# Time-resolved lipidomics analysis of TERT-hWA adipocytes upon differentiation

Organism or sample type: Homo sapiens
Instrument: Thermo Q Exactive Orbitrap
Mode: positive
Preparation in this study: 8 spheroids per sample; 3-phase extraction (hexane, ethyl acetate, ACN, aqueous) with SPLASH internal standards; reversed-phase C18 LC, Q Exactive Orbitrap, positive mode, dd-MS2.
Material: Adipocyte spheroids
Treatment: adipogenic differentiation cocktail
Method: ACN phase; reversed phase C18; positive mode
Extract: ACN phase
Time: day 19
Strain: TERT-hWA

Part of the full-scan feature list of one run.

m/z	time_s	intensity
482.3611	236	1.2e5
372.8822	236	9.4e4
442.8276	236	3.1e4
272.9448	236	2.6e4
312.3627	239	1.8e5
446.3476	239	1.6e5
464.3137	239	9.1e4
524.3755	239	6.8e4
356.3527	239	6.1e4
536.1663	239	5.4e4
508.3777	239	5.2e4
498.8275	239	4.5e4
253.2161	239	3.7e4
418.8100	239	3.7e4
295.2266	239	3.4e4
422.3481	239	3.3e4
318.1663	239	2.9e4
370.3684	239	2.8e4
566.8145	239	2.8e4
392.2654	239	2.8e4
295.9568	239	2.6e4
460.3636	242	1.5e5
404.2651	242	9.7e4
263.0819	242	6.7e4
384.3112	242	5.7e4
416.8130	242	5.2e4
375.0668	242	4.5e4
259.2057	242	4.4e4
408.2598	242	4.3e4
576.8449	242	4.2e4
261.1101	242	3.5e4
294.8785	242	2.8e4
453.8615	242	2.6e4
711.5060	244	1.8e5
373.2380	244	1.3e5
447.2491	244	1.2e5
425.2670	244	1.1e5
733.5190	244	9.1e4
478.4393	244	5.1e4
552.7887	244	3.7e4
293.1731	244	3.2e4
372.3476	244	2.7e4
311.2947	244	2.7e4
401.4107	244	2.7e4
297.2791	244	2.3e4
374.8394	247	4.3e4
694.8336	247	2.7e4
323.1902	250	2.8e4
385.1539	250	2.3e4
273.1389	252	2.8e4
430.3898	255	1.5e5
389.2091	255	9.4e4
295.1522	255	2.5e4
400.3792	258	4.8e4
275.2373	258	4.0e4
428.3741	258	3.2e4
335.2557	258	3.0e4
644.8317	258	2.4e4
354.3368	260	1.2e5
399.3948	260	1.1e5
574.3749	260	1.1e5
376.3187	260	9.7e4
378.3348	260	2.9e4
353.3051	263	7.4e4
398.3633	263	6.2e4
508.8575	263	5.8e4
313.2739	263	5.3e4
427.3898	266	9.7e4
358.3319	266	8.7e4
330.3005	266	5.7e4
480.4262	266	4.9e4
385.3787	266	4.7e4
340.2119	266	3.3e4
310.8510	266	2.6e4
441.3006	268	8.2e4
486.3586	268	5.5e4
352.2334	268	4.0e4
330.2281	268	3.2e4
406.2443	268	2.9e4
294.1916	268	2.8e4
268.1547	268	2.8e4
344.2072	268	2.8e4
332.2434	268	2.6e4
488.3743	271	6.9e4
336.2384	271	3.3e4
376.2333	271	3.0e4
422.3039	271	2.8e4
278.2693	271	2.7e4
453.3412	271	2.4e4
251.1272	271	2.2e4
391.3419	274	5.9e4
355.2272	274	4.4e4
486.7978	274	3.4e4
499.9049	274	3.1e4
276.1808	274	2.9e4
285.1312	274	2.3e4
550.3877	276	8.0e4
546.3542	279	1.7e5
964.7152	279	1.1e5
365.3460	279	1.0e5
552.4034	279	9.5e4
425.3059	279	7.8e4
276.1194	279	4.8e4
332.9160	279	2.9e4
272.9448	279	2.5e4
251.1643	279	2.4e4
392.3738	282	1.7e5
347.3159	282	1.0e5
385.2354	282	7.8e4
920.6894	284	1.2e5
253.2162	284	3.2e4
480.3897	284	3.2e4
330.2640	284	3.0e4
876.6627	287	1.6e5
353.2664	287	1.3e5
386.3266	287	1.2e5
283.2260	287	2.9e4
348.3476	290	1.9e5
303.2897	290	1.6e5
429.4058	290	1.5e5
389.2093	290	1.3e5
325.2715	290	6.3e4
353.2483	292	1.8e5
832.6365	292	1.7e5
363.2532	292	1.4e5
390.1962	292	1.2e5
641.8379	292	3.2e4
292.2121	292	2.9e4
385.3511	295	5.8e4
437.2675	298	1.4e5
534.0533	298	1.3e5
416.3375	298	9.4e4
536.8031	298	3.8e4
450.3797	298	3.8e4
306.1914	298	3.8e4
260.1496	298	3.1e4
519.0437	300	1.5e5
769.5479	300	1.4e5
504.7027	303	8.3e4
307.8570	303	3.6e4
314.3421	303	3.6e4
330.2281	303	2.9e4
384.3477	305	1.7e5
406.3521	305	4.9e4
492.8850	305	4.4e4
911.5286	305	3.3e4
399.1781	305	3.1e4
299.1471	305	3.0e4
392.3369	308	5.0e4
271.2270	308	4.6e4
327.1417	308	3.6e4
304.1758	308	3.6e4
566.8157	308	3.1e4
290.8668	311	1.6e5
340.3941	311	1.1e5
927.5029	311	6.2e4
906.5731	311	3.8e4
381.3408	311	3.7e4
285.1311	311	3.1e4
444.3236	314	6.9e4
486.7977	314	3.1e4
268.1546	314	3.0e4
554.7853	314	3.0e4
251.1273	314	2.9e4
556.1749	314	2.6e4
317.3053	316	1.4e5
356.2796	316	1.1e5
362.3632	316	7.8e4
377.2691	316	6.9e4
484.8010	316	4.5e4
508.3774	316	3.8e4
399.2664	316	3.8e4
557.4458	316	3.5e4
331.2030	316	3.4e4
896.7981	316	3.3e4
327.3818	316	3.1e4
752.7917	316	2.9e4
498.8286	316	2.8e4
299.2584	316	2.7e4
612.5052	319	1.8e5
538.3883	319	5.1e4
818.7814	319	3.7e4
339.2877	319	3.4e4
606.7879	319	3.0e4
656.2268	322	1.8e5
444.2874	322	4.5e4
776.8068	322	3.2e4
834.7658	322	3.0e4
510.3932	324	4.2e4
385.1546	324	3.0e4
604.7906	327	3.5e4
294.2642	327	3.4e4
418.8103	327	3.3e4
427.8470	327	2.8e4
524.4525	330	1.7e5
431.2384	330	1.3e5
473.3221	330	7.6e4
278.2692	330	3.6e4
495.8341	330	3.1e4
480.3538	332	6.3e4
